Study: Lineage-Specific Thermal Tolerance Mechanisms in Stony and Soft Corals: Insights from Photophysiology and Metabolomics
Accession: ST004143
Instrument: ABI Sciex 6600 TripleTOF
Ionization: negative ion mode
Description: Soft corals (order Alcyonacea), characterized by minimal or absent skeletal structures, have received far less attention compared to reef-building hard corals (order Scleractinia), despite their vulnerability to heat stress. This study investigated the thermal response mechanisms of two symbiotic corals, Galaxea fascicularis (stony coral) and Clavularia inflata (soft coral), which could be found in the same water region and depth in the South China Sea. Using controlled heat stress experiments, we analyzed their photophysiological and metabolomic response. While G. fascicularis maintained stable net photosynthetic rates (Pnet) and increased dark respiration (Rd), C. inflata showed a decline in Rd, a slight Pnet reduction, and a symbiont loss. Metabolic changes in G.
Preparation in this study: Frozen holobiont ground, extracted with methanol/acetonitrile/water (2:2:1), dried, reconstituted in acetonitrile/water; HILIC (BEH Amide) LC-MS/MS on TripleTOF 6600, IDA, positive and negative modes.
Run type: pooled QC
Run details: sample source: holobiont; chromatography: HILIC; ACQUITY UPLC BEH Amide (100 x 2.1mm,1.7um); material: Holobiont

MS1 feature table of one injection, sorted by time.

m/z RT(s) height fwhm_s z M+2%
171.067 63 3.9e6 7 - -
315.197 63 3.0e6 13 - -
303.099 63 3.0e6 22 - -
303.074 63 2.7e6 8 - -
885.484 63 2.2e6 8 1 -
435.252 63 2.2e6 6 - -
265.181 63 2.1e6 16 - -
273.186 63 1.8e6 13 - -
420.141 63 1.5e6 7 - -
115.004 63 1.3e6 4 - -
180.030 64 9.4e6 18 - -
291.197 64 5.2e6 6 - -
245.067 64 3.5e6 7 - -
100.004 64 2.5e6 7 - -
480.381 64 2.1e6 11 - -
782.615 64 2.1e6 11 1 -
109.030 64 2.1e6 7 - -
171.030 64 1.8e6 18 - -
270.062 64 1.5e6 11 - -
151.015 64 1.5e6 11 - -
110.940 64 1.5e6 11 - -
436.206 64 1.3e6 8 - -
224.057 64 1.2e6 13 - -
119.025 64 1.2e6 9 - -
162.056 64 1.1e6 3 - -
129.056 65 7.8e6 9 - -
255.233 65 6.0e6 12 - -
285.073 65 4.7e6 36 - -
96.009 65 3.0e6 28 - -
136.040 65 2.3e6 18 - -
230.013 65 2.0e6 19 - -
592.362 65 2.0e6 7 - -
137.995 65 1.6e6 18 - -
519.173 65 1.6e6 7 - -
281.078 65 1.2e6 7 - -
163.051 65 1.1e6 4 - -
145.016 65 1.0e6 7 - -
105.046 65 6.6e6 13 - -
231.088 65 6.3e6 7 - -
148.052 65 5.0e6 13 - -
184.062 65 4.6e6 15 - -
295.228 65 3.5e6 6 - -
331.192 65 2.9e6 18 - -
155.035 65 2.8e6 14 - -
114.934 65 2.6e6 18 - -
542.989 65 2.6e6 11 - -
93.021 65 2.3e6 12 - -
665.395 65 2.3e6 14 - -
248.582 65 2.1e6 15 - -
260.078 65 1.5e6 6 - -
155.071 65 1.4e6 6 - -
149.012 65 1.4e6 9 - -
447.325 65 1.3e6 6 - -
297.243 65 1.2e6 5 - -
403.227 65 1.2e6 6 - -
133.052 65 1.2e6 5 - -
287.165 65 1.2e6 4 - -
88.004 65 1.2e6 7 - -
349.202 66 7.8e6 5 1 -
435.203 66 4.8e6 7 - -
544.255 66 4.1e6 7 1 -
140.035 66 4.0e6 9 - -
185.046 66 2.2e6 13 - -
78.959 66 2.1e6 9 - -
253.218 66 1.9e6 10 - -
337.105 66 1.7e6 7 - -
460.283 66 1.6e6 7 - -
141.938 66 1.6e6 9 - -
169.087 66 1.4e6 11 - -
94.005 66 1.3e6 7 - -
243.070 66 1.3e6 7 - -
86.001 66 1.1e6 5 - -
865.514 67 1.1e7 9 1 29
221.057 67 8.3e6 15 1 -
324.040 67 5.8e6 9 - -
148.004 67 4.3e6 11 - -
578.347 67 4.3e6 6 - -
767.264 67 4.2e6 14 1 -
275.202 67 3.8e6 8 - -
594.239 67 3.3e6 7 - -
540.991 67 3.1e6 6 - -
277.218 67 1.8e6 9 - -
191.083 67 1.5e6 14 - -
304.237 67 1.4e6 11 - -
96.960 67 1.4e6 8 - -
313.105 67 1.1e6 7 - -
113.036 67 1.0e6 7 - -
405.305 67 1.3e7 8 1 -
347.259 67 8.1e6 5 1 -
839.498 67 6.5e6 9 1 -
405.323 67 5.6e6 9 - -
339.218 67 4.2e6 5 - -
75.009 67 4.1e6 12 - -
579.285 67 2.8e6 18 1 -
209.118 67 2.8e6 9 - -
188.399 67 2.5e6 13 - -
169.015 67 2.0e6 11 - -
120.057 67 1.7e6 43 - -
175.015 67 1.6e6 12 - -
275.068 67 1.6e6 23 - -
